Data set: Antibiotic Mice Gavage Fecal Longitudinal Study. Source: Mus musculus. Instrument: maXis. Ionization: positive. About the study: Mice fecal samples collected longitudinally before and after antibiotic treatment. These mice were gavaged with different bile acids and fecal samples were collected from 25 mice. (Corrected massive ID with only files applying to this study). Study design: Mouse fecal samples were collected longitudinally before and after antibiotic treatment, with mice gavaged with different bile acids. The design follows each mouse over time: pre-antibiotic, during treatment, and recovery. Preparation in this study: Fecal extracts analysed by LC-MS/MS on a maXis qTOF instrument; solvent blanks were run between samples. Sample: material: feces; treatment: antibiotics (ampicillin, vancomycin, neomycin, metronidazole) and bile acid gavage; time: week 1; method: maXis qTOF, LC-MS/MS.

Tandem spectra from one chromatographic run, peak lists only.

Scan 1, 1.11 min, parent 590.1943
[110.0845, 5]
[116.0713, 5]
[126.0798, 13]
[128.0445, 6]
[137.0081, 5]
[141.0179, 8]
[158.9997, 4]
[172.0429, 7]
[172.0709, 77]
[173.0721, 5]
[244.1227, 4]
[251.0982, 6]
[258.1048, 4]
[312.0684, 4]
[348.1040, 100]
[349.1068, 15]
[392.0720, 4]
[506.1528, 5]

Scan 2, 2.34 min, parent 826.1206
[87.0479, 7]
[138.0549, 10]
[168.0724, 5]
[188.0714, 47]
[189.0683, 13]
[190.0752, 7]
[197.0523, 5]
[204.0842, 20]
[205.0967, 20]
[247.0753, 5]
[328.1487, 5]
[414.1975, 5]
[426.0875, 5]
[484.2393, 5]
[597.2471, 5]
[621.9620, 9]
[622.0316, 100]
[623.0280, 21]

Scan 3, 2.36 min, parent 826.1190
[127.0363, 4]
[138.0579, 6]
[144.0681, 5]
[158.0837, 4]
[168.0641, 8]
[169.0718, 4]
[188.0688, 43]
[204.0822, 13]
[205.0962, 31]
[206.0932, 5]
[275.0954, 4]
[366.1224, 4]
[367.1298, 4]
[622.0274, 100]
[622.9064, 4]
[623.0366, 20]
[624.0325, 6]
[688.2960, 4]

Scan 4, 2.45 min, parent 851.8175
[138.0541, 7]
[139.0582, 4]
[186.0732, 10]
[197.0427, 5]
[204.0845, 58]
[229.1565, 13]
[232.0754, 5]
[256.0818, 4]
[257.0879, 5]
[274.0903, 100]
[275.0972, 16]
[292.1008, 45]
[293.1057, 7]
[366.0996, 5]
[366.1372, 48]
[367.1442, 6]
[528.1934, 4]
[657.2391, 13]

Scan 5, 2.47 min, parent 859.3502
[145.0505, 8]
[163.0602, 58]
[168.0666, 7]
[173.0908, 11]
[204.0860, 100]
[274.0927, 22]
[274.1400, 9]
[275.0928, 7]
[292.0994, 9]
[325.1137, 16]
[366.1384, 45]
[367.1388, 7]
[454.2138, 7]
[501.2679, 8]
[528.1860, 14]
[532.2609, 8]
[704.3447, 42]
[705.3527, 17]

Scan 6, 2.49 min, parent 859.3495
[145.0498, 9]
[163.0604, 45]
[168.0666, 11]
[173.0923, 23]
[204.0859, 100]
[205.0901, 9]
[274.1375, 10]
[325.1111, 15]
[366.1380, 44]
[367.1458, 8]
[454.2171, 14]
[454.7202, 7]
[501.2674, 8]
[528.1891, 20]
[532.2599, 8]
[690.2411, 10]
[704.3470, 54]
[705.3473, 22]

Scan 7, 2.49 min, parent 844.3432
[145.0526, 10]
[163.0608, 59]
[168.0670, 14]
[173.0728, 7]
[173.0929, 21]
[186.0679, 10]
[204.0875, 100]
[205.0858, 9]
[274.1331, 12]
[295.1046, 15]
[325.1139, 20]
[366.1380, 56]
[501.2654, 7]
[502.2651, 7]
[528.1887, 9]
[616.2662, 8]
[704.3456, 50]
[705.3434, 22]

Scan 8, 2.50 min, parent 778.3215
[126.0537, 5]
[127.0385, 7]
[145.0520, 10]
[163.0635, 31]
[168.0649, 11]
[173.0944, 21]
[186.0771, 11]
[204.0862, 100]
[205.0903, 8]
[274.1375, 11]
[366.1349, 25]
[367.1385, 8]
[501.2631, 8]
[532.2510, 7]
[690.2358, 6]
[704.3447, 24]
[705.3420, 11]
[735.3506, 6]

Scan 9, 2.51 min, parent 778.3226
[127.0405, 8]
[138.0546, 9]
[145.0495, 18]
[163.0609, 48]
[168.0639, 20]
[173.0921, 28]
[174.0962, 6]
[186.0743, 16]
[204.0849, 100]
[205.0887, 11]
[274.1411, 14]
[366.1389, 22]
[431.2075, 6]
[501.2664, 9]
[528.1896, 8]
[532.2614, 13]
[704.3397, 26]
[705.3538, 14]

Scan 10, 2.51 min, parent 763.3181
[126.0516, 8]
[138.0521, 7]
[145.0495, 11]
[163.0596, 38]
[168.0663, 20]
[173.0927, 32]
[186.0754, 10]
[204.0857, 100]
[205.0914, 16]
[274.1383, 11]
[295.1007, 8]
[366.1367, 22]
[431.2155, 9]
[501.2747, 8]
[532.2515, 7]
[704.3512, 34]
[705.3466, 10]
[735.3416, 8]

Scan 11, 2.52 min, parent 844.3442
[138.0543, 9]
[145.0492, 9]
[163.0612, 43]
[173.0916, 11]
[186.0749, 9]
[204.0868, 100]
[205.0895, 8]
[274.1389, 10]
[295.0963, 11]
[324.1362, 17]
[325.1168, 9]
[366.1422, 25]
[368.1247, 17]
[501.2640, 8]
[528.1853, 16]
[532.2551, 10]
[704.3413, 34]
[705.3453, 8]

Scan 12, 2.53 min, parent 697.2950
[106.0657, 4]
[145.0416, 4]
[168.0665, 5]
[173.0849, 6]
[175.0876, 6]
[186.0728, 4]
[204.0858, 19]
[307.1177, 9]
[308.1069, 5]
[324.1376, 100]
[325.1377, 8]
[326.1370, 4]
[329.1771, 4]
[352.1003, 6]
[366.1389, 5]
[368.1273, 37]
[369.1328, 7]
[501.2687, 4]

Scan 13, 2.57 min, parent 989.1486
[106.0641, 3]
[151.0865, 3]
[174.0621, 5]
[175.0840, 7]
[191.0839, 3]
[204.0881, 4]
[209.0906, 6]
[279.1136, 2]
[307.1092, 23]
[308.1082, 3]
[324.0763, 3]
[324.1368, 100]
[325.1434, 17]
[326.1365, 6]
[368.1251, 44]
[369.1309, 10]
[370.1290, 3]
[622.0457, 2]

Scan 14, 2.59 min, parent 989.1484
[138.0530, 7]
[151.0833, 9]
[160.0388, 9]
[175.0855, 18]
[191.0876, 8]
[204.0851, 16]
[209.0905, 6]
[262.0885, 5]
[307.0784, 5]
[307.1113, 29]
[324.1023, 11]
[324.1370, 100]
[325.0924, 6]
[325.1347, 14]
[353.1105, 5]
[368.1245, 40]
[369.1276, 12]
[370.1151, 6]

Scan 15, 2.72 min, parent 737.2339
[134.0612, 6]
[147.0943, 6]
[151.0869, 9]
[160.0424, 9]
[174.0571, 12]
[175.0887, 16]
[189.0677, 7]
[191.0874, 9]
[208.0598, 9]
[209.0885, 6]
[261.1066, 7]
[279.1148, 9]
[307.1082, 29]
[308.1210, 8]
[324.1362, 100]
[325.1390, 15]
[326.1404, 5]
[368.1274, 27]

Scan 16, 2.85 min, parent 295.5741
[106.0662, 27]
[110.0725, 6]
[114.0355, 12]
[118.0663, 6]
[120.0822, 5]
[130.0869, 7]
[145.0749, 6]
[147.0449, 6]
[150.0765, 100]
[151.0789, 11]
[153.9808, 5]
[160.0397, 12]
[175.0787, 4]
[201.0656, 10]
[237.1236, 5]
[241.0301, 6]
[251.1075, 5]
[260.0587, 5]

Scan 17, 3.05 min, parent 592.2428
[106.0658, 100]
[107.0691, 9]
[114.0009, 10]
[114.0401, 5]
[146.0627, 6]
[160.0424, 48]
[161.0441, 5]
[164.0543, 10]
[174.0549, 62]
[175.0579, 8]
[192.0478, 93]
[193.0506, 12]
[211.0730, 13]
[215.0475, 5]
[305.0903, 6]
[333.0895, 9]
[350.1159, 36]
[351.1148, 6]

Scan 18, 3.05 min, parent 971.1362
[106.0649, 23]
[160.0421, 16]
[174.0541, 13]
[175.0591, 2]
[191.0794, 4]
[192.0473, 17]
[193.0504, 2]
[211.0731, 3]
[333.0889, 5]
[350.1162, 79]
[351.1176, 13]
[352.1154, 4]
[622.0282, 100]
[623.0319, 13]

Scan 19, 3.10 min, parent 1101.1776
[106.0645, 4]
[137.0975, 4]
[193.0483, 4]
[204.0782, 7]
[213.1302, 5]
[250.0678, 4]
[312.0986, 21]
[313.0960, 15]
[350.1194, 9]
[407.1320, 4]
[414.0480, 4]
[471.0845, 7]
[471.1360, 100]
[472.1425, 20]
[473.1468, 4]
[551.0901, 5]
[623.2372, 5]
[630.2014, 4]

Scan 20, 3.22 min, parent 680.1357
[106.0653, 59]
[148.0598, 19]
[162.0542, 32]
[174.0533, 19]
[188.0329, 20]
[190.0508, 22]
[191.0832, 51]
[249.0637, 19]
[251.0677, 100]
[259.0701, 15]
[294.0886, 57]
[295.0946, 17]
[304.0736, 30]
[333.0880, 69]
[423.1335, 18]
[424.1300, 17]
[441.1428, 95]
[678.1694, 16]

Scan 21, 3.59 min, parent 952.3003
[160.0404, 100]
[161.0416, 9]
[162.0391, 15]
[169.0480, 4]
[177.0533, 29]
[178.0583, 6]
[191.0831, 16]
[207.0651, 6]
[213.1275, 5]
[265.1466, 5]
[339.1064, 38]
[340.1176, 4]
[350.1131, 55]
[351.1140, 18]
[352.1079, 9]
[555.2904, 4]
[585.2971, 5]
[639.3269, 4]

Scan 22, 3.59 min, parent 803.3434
[114.0392, 9]
[160.0418, 100]
[191.0838, 16]
[211.1068, 9]
[263.1365, 19]
[279.1406, 9]
[292.1991, 60]
[293.2013, 19]
[308.1973, 16]
[323.1650, 10]
[350.1215, 16]
[351.1162, 16]
[411.2687, 9]
[437.2072, 10]
[452.2383, 9]
[454.2276, 92]
[455.2387, 22]
[470.2320, 9]

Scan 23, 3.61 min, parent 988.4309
[263.1392, 32]
[323.1607, 12]
[350.1176, 10]
[359.1772, 9]
[377.1924, 10]
[470.2277, 19]
[506.2509, 8]
[524.2608, 11]
[555.2824, 18]
[556.2893, 10]
[585.2920, 40]
[586.2928, 16]
[603.3048, 10]
[621.3125, 68]
[622.3166, 21]
[623.3119, 8]
[639.3229, 100]
[640.3256, 34]

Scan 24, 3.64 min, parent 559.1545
[109.0298, 6]
[127.0364, 3]
[146.0605, 7]
[162.0542, 100]
[163.0574, 9]
[174.0809, 2]
[177.0554, 3]
[190.0494, 26]
[191.0509, 2]
[208.0593, 16]
[209.0713, 2]
[221.1300, 2]
[244.0926, 2]
[262.0669, 4]
[269.1503, 5]
[297.1415, 4]
[334.0875, 4]

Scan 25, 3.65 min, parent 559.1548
[109.0292, 5]
[120.0851, 3]
[146.0580, 3]
[162.0552, 100]
[163.0564, 8]
[175.0824, 3]
[177.0537, 5]
[190.0484, 15]
[205.0892, 3]
[207.0688, 3]
[208.0581, 12]
[213.1231, 3]
[215.1364, 3]
[229.1605, 4]
[249.1235, 3]
[251.1333, 5]
[252.1343, 3]
[392.2315, 3]

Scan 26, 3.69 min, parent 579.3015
[110.0723, 14]
[116.0680, 10]
[120.0838, 9]
[130.0878, 17]
[157.0975, 8]
[158.0730, 7]
[159.0724, 7]
[176.0919, 100]
[177.0547, 16]
[177.0940, 11]
[203.0969, 10]
[207.0604, 10]
[230.0388, 6]
[263.1397, 14]
[264.1427, 20]
[271.1678, 8]
[289.1732, 58]
[317.1686, 30]

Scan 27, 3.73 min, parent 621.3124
[116.0720, 10]
[177.0540, 10]
[263.1384, 34]
[293.1456, 12]
[295.1705, 14]
[313.1785, 18]
[323.1580, 9]
[351.9595, 12]
[393.9729, 22]
[413.9804, 13]
[415.9653, 10]
[455.9805, 12]
[475.9938, 17]
[477.9882, 37]
[478.9911, 13]
[540.0066, 100]
[541.0071, 13]
[558.0137, 23]

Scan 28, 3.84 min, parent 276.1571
[98.0617, 13]
[131.1302, 12]
[157.1075, 13]
[171.0458, 17]
[195.0802, 10]
[207.0819, 19]
[219.0799, 18]
[220.0720, 10]
[235.0742, 23]
[236.0794, 11]
[237.0899, 13]
[239.1026, 9]
[247.0750, 14]
[248.0707, 7]
[263.0673, 46]
[264.0753, 11]
[265.0852, 100]
[266.0884, 14]

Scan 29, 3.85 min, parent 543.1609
[106.0681, 3]
[112.1143, 4]
[129.1389, 4]
[135.1156, 4]
[145.0300, 4]
[146.0601, 100]
[147.0427, 7]
[147.0650, 7]
[162.0546, 14]
[173.0896, 4]
[174.0552, 21]
[177.0553, 5]
[190.0454, 4]
[192.0657, 18]
[213.1294, 5]
[239.1711, 5]
[269.1286, 4]
[284.1351, 3]

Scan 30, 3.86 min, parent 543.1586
[86.1000, 5]
[109.0309, 6]
[120.0814, 9]
[146.0317, 4]
[146.0599, 100]
[147.0453, 8]
[147.0623, 11]
[162.0540, 12]
[171.1156, 5]
[174.0560, 29]
[175.0583, 7]
[177.0557, 6]
[187.1464, 5]
[192.0618, 22]
[208.0629, 5]
[293.1436, 4]
[319.2005, 4]
[540.3286, 6]

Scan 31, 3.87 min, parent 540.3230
[116.0669, 8]
[120.0831, 11]
[129.1393, 35]
[146.0588, 100]
[147.0445, 26]
[155.1167, 10]
[162.0530, 30]
[174.0569, 16]
[191.0701, 35]
[192.0663, 12]
[197.1277, 15]
[204.0977, 12]
[247.1434, 9]
[248.1269, 20]
[275.1718, 11]
[319.2009, 15]
[375.2372, 8]
[376.2354, 11]

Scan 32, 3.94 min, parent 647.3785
[98.0979, 12]
[120.0840, 17]
[132.0818, 12]
[134.1015, 14]
[147.0792, 12]
[165.0897, 16]
[177.0577, 19]
[217.1695, 34]
[229.1554, 27]
[233.1660, 14]
[245.1637, 100]
[247.1285, 20]
[263.1437, 17]
[273.1580, 94]
[274.1584, 24]
[360.2149, 30]
[386.2441, 17]
[388.2025, 23]

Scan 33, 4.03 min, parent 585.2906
[108.0408, 3]
[109.0554, 3]
[120.0830, 6]
[122.0619, 8]
[126.0546, 5]
[138.0532, 14]
[166.0492, 100]
[167.0539, 7]
[213.1221, 7]
[251.1357, 5]
[263.1360, 4]
[295.1628, 24]
[297.1543, 12]
[325.1498, 3]
[333.0880, 3]
[541.2677, 5]
[542.2653, 6]
[585.2988, 14]

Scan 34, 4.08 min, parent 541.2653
[116.0681, 8]
[120.0786, 12]
[121.1015, 7]
[129.0733, 7]
[144.0825, 7]
[144.1005, 32]
[166.0486, 30]
[176.0717, 8]
[177.0590, 8]
[221.1483, 7]
[248.1302, 8]
[249.1625, 7]
[251.1378, 100]
[252.1315, 8]
[252.1700, 18]
[273.1264, 13]
[427.2056, 7]
[541.2614, 38]

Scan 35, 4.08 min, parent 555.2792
[95.0131, 5]
[108.0451, 4]
[116.0692, 5]
[136.0396, 100]
[137.0428, 9]
[145.0922, 4]
[173.1098, 5]
[215.1389, 16]
[221.1281, 4]
[249.1232, 7]
[259.1013, 5]
[264.1666, 7]
[265.1542, 32]
[267.0976, 5]
[293.1524, 4]
[511.2514, 13]
[512.2510, 7]
[555.2792, 20]

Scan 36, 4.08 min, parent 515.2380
[117.0355, 11]
[120.0789, 7]
[137.0383, 8]
[145.0289, 19]
[147.0837, 7]
[160.0462, 7]
[162.0555, 16]
[175.1470, 7]
[177.0542, 100]
[178.0557, 15]
[205.0863, 7]
[208.0619, 8]
[254.1965, 9]
[271.0590, 49]
[321.1727, 10]
[322.1791, 9]
[337.2433, 12]
[339.1851, 11]

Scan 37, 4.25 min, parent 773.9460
[126.0208, 4]
[207.0614, 2]
[209.0755, 2]
[215.1437, 3]
[337.2502, 3]
[462.2695, 16]
[463.2727, 5]
[480.2776, 100]
[481.2801, 26]
[482.2783, 12]
[483.2824, 2]
[498.2894, 21]
[499.2929, 6]
[516.3018, 7]

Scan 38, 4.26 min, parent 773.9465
[126.0209, 8]
[207.0691, 4]
[208.0658, 3]
[263.1192, 4]
[306.1411, 3]
[311.0825, 3]
[337.2512, 8]
[359.1849, 3]
[462.2665, 23]
[463.2697, 6]
[480.2786, 100]
[481.2781, 26]
[482.2691, 7]
[483.2927, 3]
[498.2888, 24]
[499.2764, 7]
[500.2716, 3]
[516.2965, 9]

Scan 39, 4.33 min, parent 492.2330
[85.0324, 12]
[116.0692, 41]
[120.0829, 59]
[121.0838, 14]
[145.0990, 24]
[163.0728, 11]
[171.1151, 16]
[184.0742, 18]
[184.0965, 12]
[195.1158, 63]
[207.0648, 11]
[233.1617, 20]
[249.1461, 49]
[251.1783, 100]
[252.1802, 18]
[315.1975, 70]
[410.2549, 54]
[411.2604, 13]

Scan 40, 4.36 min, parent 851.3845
[129.0321, 4]
[147.0444, 6]
[177.0540, 100]
[178.0583, 7]
[207.0636, 5]
[208.0591, 4]
[218.1246, 4]
[235.1068, 4]
[235.1417, 31]
[265.1535, 77]
[266.1561, 17]
[291.1367, 8]
[316.0792, 4]
[411.1255, 3]
[411.1885, 53]
[412.1909, 10]
[441.1987, 56]
[442.2043, 21]

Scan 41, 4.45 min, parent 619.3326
[116.0695, 6]
[177.0466, 8]
[229.1537, 9]
[250.1062, 79]
[251.1096, 9]
[289.9452, 8]
[331.9522, 18]
[351.9593, 8]
[363.1912, 29]
[391.1861, 16]
[393.9689, 20]
[413.9816, 7]
[415.9731, 9]
[455.9874, 15]
[475.9909, 20]
[477.9880, 32]
[540.0049, 100]
[558.0179, 23]

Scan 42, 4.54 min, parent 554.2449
[109.0979, 4]
[117.0380, 4]
[130.0531, 4]
[139.1068, 7]
[145.0293, 5]
[148.0030, 8]
[165.1504, 5]
[167.0795, 5]
[178.0849, 5]
[184.0700, 4]
[190.0456, 4]
[264.2097, 6]
[273.2159, 5]
[295.1772, 9]
[518.2272, 5]
[520.2825, 5]
[536.2535, 11]
[554.2476, 100]

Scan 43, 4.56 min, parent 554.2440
[109.0679, 5]
[109.1038, 6]
[149.0982, 5]
[160.0391, 5]
[163.1147, 4]
[177.0533, 7]
[204.1022, 6]
[225.1245, 5]
[234.1454, 10]
[235.1416, 6]
[265.2063, 4]
[295.1760, 8]
[298.1887, 6]
[438.2349, 4]
[536.2285, 14]
[537.1893, 4]
[552.3204, 6]
[554.2427, 100]

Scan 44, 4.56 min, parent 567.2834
[120.0809, 8]
[137.0573, 6]
[177.0356, 6]
[177.1294, 10]
[178.1292, 8]
[192.0637, 18]
[197.1069, 23]
[198.1091, 7]
[199.1135, 6]
[259.1095, 38]
[260.1080, 16]
[261.1219, 100]
[262.1263, 24]
[263.1330, 8]
[277.1610, 8]
[310.1935, 12]
[338.1814, 7]
[565.3729, 6]

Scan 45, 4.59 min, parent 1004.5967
[207.0661, 26]
[208.0620, 11]
[229.1546, 64]
[230.1538, 15]
[261.1567, 51]
[308.1112, 9]
[316.0820, 10]
[374.1886, 11]
[374.2444, 100]
[375.2450, 24]
[462.2658, 37]
[463.2816, 10]
[480.2795, 25]
[489.3031, 99]
[490.3098, 38]
[498.3032, 22]
[499.2987, 10]
[516.3036, 16]

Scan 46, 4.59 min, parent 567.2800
[116.0731, 7]
[120.0837, 9]
[192.0632, 20]
[197.1035, 26]
[198.1105, 8]
[208.0600, 10]
[233.1310, 7]
[259.1097, 12]
[261.1220, 100]
[262.1259, 21]
[263.1246, 9]
[277.1506, 12]
[310.1865, 10]
[311.1940, 9]
[313.1878, 7]
[338.1931, 8]
[554.2476, 8]
[565.3732, 8]

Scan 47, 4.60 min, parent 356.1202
[87.0290, 7]
[106.0666, 28]
[114.0373, 61]
[115.0193, 6]
[116.0712, 8]
[128.0552, 7]
[130.0671, 7]
[158.0679, 6]
[160.0161, 8]
[160.0430, 100]
[162.0381, 10]
[173.0704, 10]
[174.0606, 12]
[194.0998, 9]
[201.0696, 7]
[213.0641, 6]
[278.1238, 7]
[287.0812, 6]

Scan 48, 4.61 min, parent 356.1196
[106.0666, 55]
[107.0612, 9]
[114.0381, 34]
[118.0667, 9]
[132.0447, 9]
[146.0606, 8]
[160.0431, 100]
[161.0439, 9]
[163.0832, 8]
[164.0685, 8]
[171.1055, 8]
[173.0729, 11]
[191.0838, 11]
[201.0655, 18]
[213.0680, 11]
[251.1180, 11]
[259.0715, 15]
[279.1097, 10]

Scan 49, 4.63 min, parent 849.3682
[145.0303, 12]
[147.0422, 32]
[177.0542, 100]
[178.0581, 16]
[282.1783, 14]
[323.0871, 28]
[326.2339, 9]
[411.1827, 18]
[412.1964, 11]
[413.2714, 22]
[439.1871, 83]
[440.1870, 28]
[557.2215, 10]
[585.2252, 30]
[586.2326, 9]
[587.2460, 9]
[615.2332, 25]
[616.2330, 14]

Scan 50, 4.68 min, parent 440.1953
[116.0696, 5]
[117.0281, 4]
[124.0368, 4]
[145.0282, 26]
[149.0592, 7]
[149.0939, 4]
[177.0530, 100]
[177.0862, 4]
[178.0564, 21]
[179.0623, 5]
[201.0535, 6]
[203.1084, 5]
[265.1531, 19]
[266.1559, 6]
[319.1883, 24]
[320.1940, 13]
[422.1661, 4]
[438.2549, 4]

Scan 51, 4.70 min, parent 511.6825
[114.0385, 11]
[136.0610, 12]
[147.1123, 10]
[160.0425, 100]
[162.0410, 10]
[174.0553, 10]
[184.0757, 10]
[191.0820, 13]
[201.0703, 21]
[269.1885, 11]
[271.2105, 14]
[287.2036, 12]
[307.1071, 12]
[324.1414, 20]
[331.0829, 14]
[333.0903, 43]
[381.1562, 15]
[397.3133, 21]

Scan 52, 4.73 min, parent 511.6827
[106.0659, 19]
[160.0421, 100]
[161.0426, 14]
[162.0416, 12]
[174.0580, 11]
[177.0538, 23]
[184.0724, 29]
[191.0835, 19]
[201.0685, 20]
[287.1990, 12]
[307.1096, 11]
[315.1978, 10]
[324.1330, 38]
[333.0871, 52]
[334.1013, 20]
[381.1494, 9]
[397.3040, 35]
[398.3094, 12]

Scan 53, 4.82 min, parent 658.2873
[147.0467, 9]
[151.0756, 100]
[165.0876, 17]
[175.0736, 12]
[175.1175, 9]
[177.0531, 13]
[191.1085, 49]
[192.1038, 10]
[205.1183, 25]
[207.1724, 13]
[217.0831, 13]
[247.0919, 10]
[269.1495, 8]
[327.1078, 9]
[332.1895, 27]
[344.1875, 12]
[439.1731, 8]
[602.2390, 10]

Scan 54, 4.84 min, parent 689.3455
[107.0791, 7]
[126.0240, 24]
[146.0580, 37]
[174.0545, 52]
[177.0519, 9]
[184.0658, 9]
[191.1127, 7]
[191.1547, 7]
[192.0645, 100]
[193.0694, 11]
[223.1413, 9]
[297.1505, 6]
[337.2522, 13]
[355.2611, 10]
[428.2343, 6]
[462.2745, 14]
[480.2688, 24]
[522.3168, 8]

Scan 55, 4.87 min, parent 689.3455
[116.0703, 9]
[126.0225, 23]
[146.0609, 59]
[147.0624, 8]
[174.0553, 38]
[175.0541, 15]
[187.1363, 8]
[189.1182, 7]
[192.0651, 100]
[193.0729, 8]
[263.1358, 13]
[269.1528, 13]
[337.2378, 8]
[380.2512, 8]
[464.2481, 8]
[480.2805, 21]
[481.2930, 7]
[687.3674, 8]

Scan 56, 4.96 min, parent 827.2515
[86.0967, 6]
[147.0428, 11]
[175.0365, 7]
[177.0544, 22]
[181.0100, 8]
[192.0646, 7]
[198.9941, 6]
[199.0214, 100]
[207.0661, 6]
[208.0632, 6]
[227.1028, 16]
[228.1041, 6]
[291.1306, 5]
[334.0926, 6]
[425.1174, 82]
[426.1161, 20]
[464.2846, 6]
[471.3510, 5]

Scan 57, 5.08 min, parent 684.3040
[107.0848, 12]
[126.0210, 32]
[135.1098, 14]
[136.0743, 12]
[151.0758, 100]
[152.0765, 18]
[177.0514, 21]
[191.1083, 36]
[205.1208, 26]
[217.0833, 12]
[219.1391, 13]
[234.0793, 32]
[235.0939, 13]
[245.1845, 20]
[290.1450, 14]
[358.2037, 28]
[508.2767, 27]
[509.2766, 18]

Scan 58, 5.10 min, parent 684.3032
[126.0231, 27]
[151.0753, 100]
[171.1115, 12]
[175.0774, 15]
[175.1111, 10]
[191.1052, 52]
[192.1101, 11]
[217.0851, 21]
[222.0789, 16]
[234.0735, 32]
[245.1926, 11]
[302.1442, 13]
[344.1922, 11]
[358.2086, 29]
[359.2055, 16]
[370.2002, 11]
[508.2659, 52]
[509.2694, 25]

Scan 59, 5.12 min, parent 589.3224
[109.1038, 8]
[116.0731, 16]
[137.0613, 8]
[169.0563, 7]
[176.1046, 18]
[177.0528, 10]
[220.0970, 100]
[221.0989, 12]
[222.0628, 7]
[229.1562, 6]
[263.1410, 6]
[267.1712, 10]
[289.1512, 9]
[299.1406, 8]
[301.1004, 7]
[333.1795, 10]
[335.1431, 11]
[361.1736, 6]

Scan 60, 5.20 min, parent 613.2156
[117.0309, 8]
[145.0268, 27]
[177.0539, 100]
[178.0558, 12]
[184.1077, 8]
[185.1335, 8]
[228.1000, 10]
[254.0949, 8]
[268.1360, 8]
[341.1922, 13]
[355.2531, 11]
[363.3070, 12]
[369.1834, 15]
[398.3176, 21]
[420.1530, 16]
[437.1779, 24]
[610.3976, 14]
[611.4064, 9]

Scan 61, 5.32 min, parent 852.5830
[185.1282, 3]
[229.1544, 3]
[246.1520, 4]
[298.1684, 3]
[344.2538, 10]
[345.2562, 3]
[359.2359, 5]
[360.2390, 5]
[361.2834, 74]
[362.2538, 4]
[362.2921, 13]
[363.2892, 3]
[365.3188, 6]
[366.3237, 6]
[379.2947, 100]
[380.2940, 27]
[381.3033, 3]
[474.2902, 4]

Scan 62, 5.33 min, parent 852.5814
[86.0977, 6]
[177.0518, 11]
[207.0769, 6]
[246.1532, 9]
[274.0645, 7]
[290.2115, 8]
[307.0922, 6]
[361.2812, 73]
[362.2786, 11]
[365.3274, 10]
[379.2465, 9]
[379.2968, 100]
[380.2956, 21]
[381.2974, 7]
[410.2184, 7]
[416.2342, 7]
[496.2666, 7]
[850.3434, 6]

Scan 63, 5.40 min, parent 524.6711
[106.0639, 12]
[114.0361, 6]
[160.0422, 100]
[161.0460, 7]
[162.0398, 7]
[191.0825, 7]
[201.0680, 9]
[217.0641, 9]
[259.0709, 8]
[267.1460, 5]
[333.0888, 41]
[334.0896, 8]
[349.2810, 8]
[367.2928, 7]
[438.1662, 5]
[488.3098, 6]
[506.3277, 9]
[507.3307, 6]

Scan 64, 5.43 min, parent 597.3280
[116.0718, 9]
[167.0734, 4]
[182.0968, 5]
[210.0899, 68]
[211.0936, 11]
[228.1008, 8]
[229.1553, 6]
[230.1200, 9]
[238.0845, 100]
[239.0905, 24]
[256.0960, 25]
[257.0983, 5]
[295.1823, 4]
[323.1725, 24]
[324.1789, 13]
[345.2502, 4]
[351.1755, 14]
[352.1718, 7]

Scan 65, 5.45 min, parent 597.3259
[135.1187, 4]
[173.1389, 4]
[185.0955, 4]
[197.0765, 5]
[210.0917, 40]
[211.0909, 8]
[229.1600, 7]
[232.1660, 12]
[238.0837, 100]
[239.0872, 14]
[255.2052, 4]
[256.0963, 15]
[295.1760, 5]
[323.1760, 33]
[324.1743, 7]
[351.1700, 15]
[369.1755, 5]
[535.2713, 4]

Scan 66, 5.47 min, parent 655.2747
[105.0710, 4]
[113.0229, 4]
[116.0715, 6]
[149.1271, 4]
[151.1125, 5]
[165.0887, 9]
[183.1108, 4]
[215.1358, 5]
[228.1428, 4]
[253.2019, 5]
[275.1942, 4]
[369.1908, 4]
[425.3407, 5]
[461.2538, 5]
[479.2697, 5]
[535.3373, 5]
[653.3144, 5]
[655.2748, 100]

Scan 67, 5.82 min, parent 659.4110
[113.1036, 6]
[117.0825, 6]
[133.0970, 5]
[135.1144, 7]
[161.1306, 6]
[163.1147, 7]
[165.0903, 6]
[245.1384, 7]
[247.0638, 7]
[333.1465, 5]
[337.2340, 7]
[347.1979, 6]
[481.3242, 7]
[483.3252, 6]
[490.3058, 6]
[494.1852, 6]
[656.4252, 6]
[659.4146, 100]

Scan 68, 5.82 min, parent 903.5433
[120.0600, 7]
[177.0524, 9]
[201.0626, 7]
[211.1512, 8]
[217.1434, 13]
[312.1876, 8]
[334.1317, 7]
[359.2658, 9]
[399.3239, 7]
[435.1502, 6]
[486.2717, 8]
[527.2155, 12]
[589.3028, 100]
[590.3000, 37]
[591.3170, 8]
[741.4285, 7]
[807.3946, 6]
[899.5644, 7]

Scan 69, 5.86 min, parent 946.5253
[229.1530, 37]
[263.1404, 100]
[264.1411, 27]
[287.1755, 26]
[315.1725, 28]
[412.2227, 41]
[428.2623, 28]
[462.2364, 81]
[463.2457, 33]
[525.3063, 25]
[541.3372, 43]
[569.3314, 38]
[570.3351, 31]
[577.3026, 89]
[684.3954, 22]
[716.3957, 59]
[831.4592, 52]
[832.4690, 29]

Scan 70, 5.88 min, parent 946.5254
[116.0707, 31]
[229.1537, 70]
[263.1389, 91]
[315.1688, 50]
[412.2200, 70]
[428.2526, 53]
[438.2366, 34]
[456.2461, 36]
[462.2381, 100]
[525.3046, 61]
[541.3412, 38]
[569.3292, 59]
[577.3007, 93]
[578.3031, 37]
[603.3232, 41]
[716.3965, 55]
[717.4013, 28]
[831.4571, 37]

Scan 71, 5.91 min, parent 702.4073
[116.0698, 6]
[159.1175, 3]
[169.1320, 2]
[199.1781, 3]
[215.1168, 3]
[215.1375, 3]
[229.1561, 8]
[287.1732, 11]
[288.1785, 4]
[315.1609, 2]
[333.1790, 100]
[334.1845, 26]
[335.1842, 4]
[446.2675, 5]
[474.2538, 7]
[476.2679, 3]
[587.3424, 2]
[699.4193, 3]

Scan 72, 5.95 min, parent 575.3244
[116.0715, 6]
[124.1101, 8]
[130.0652, 3]
[158.0966, 13]
[172.1153, 8]
[206.0996, 10]
[207.1012, 3]
[229.1578, 4]
[271.1789, 100]
[272.1797, 21]
[299.1747, 39]
[300.1758, 7]
[319.1821, 16]
[320.1851, 5]
[321.1877, 3]
[347.1825, 4]
[399.2487, 14]
[412.2598, 4]

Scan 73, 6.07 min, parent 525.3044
[86.0954, 2]
[97.1064, 2]
[116.0718, 5]
[117.0701, 3]
[121.1037, 3]
[123.1189, 4]
[132.0939, 3]
[159.1131, 3]
[176.1158, 3]
[184.0742, 100]
[185.0778, 12]
[186.0839, 2]
[199.1870, 2]
[223.1652, 3]
[269.1647, 20]
[297.1573, 7]
[298.1585, 2]
[413.2041, 3]

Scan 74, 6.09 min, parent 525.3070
[106.0644, 4]
[115.0556, 3]
[121.1026, 4]
[181.1197, 3]
[184.0751, 100]
[185.0752, 17]
[198.9702, 7]
[215.1292, 4]
[215.1503, 3]
[269.1624, 36]
[270.1663, 10]
[297.1571, 13]
[298.1568, 5]
[318.1137, 3]
[349.2314, 6]
[352.2031, 4]
[479.3165, 4]
[523.2602, 4]
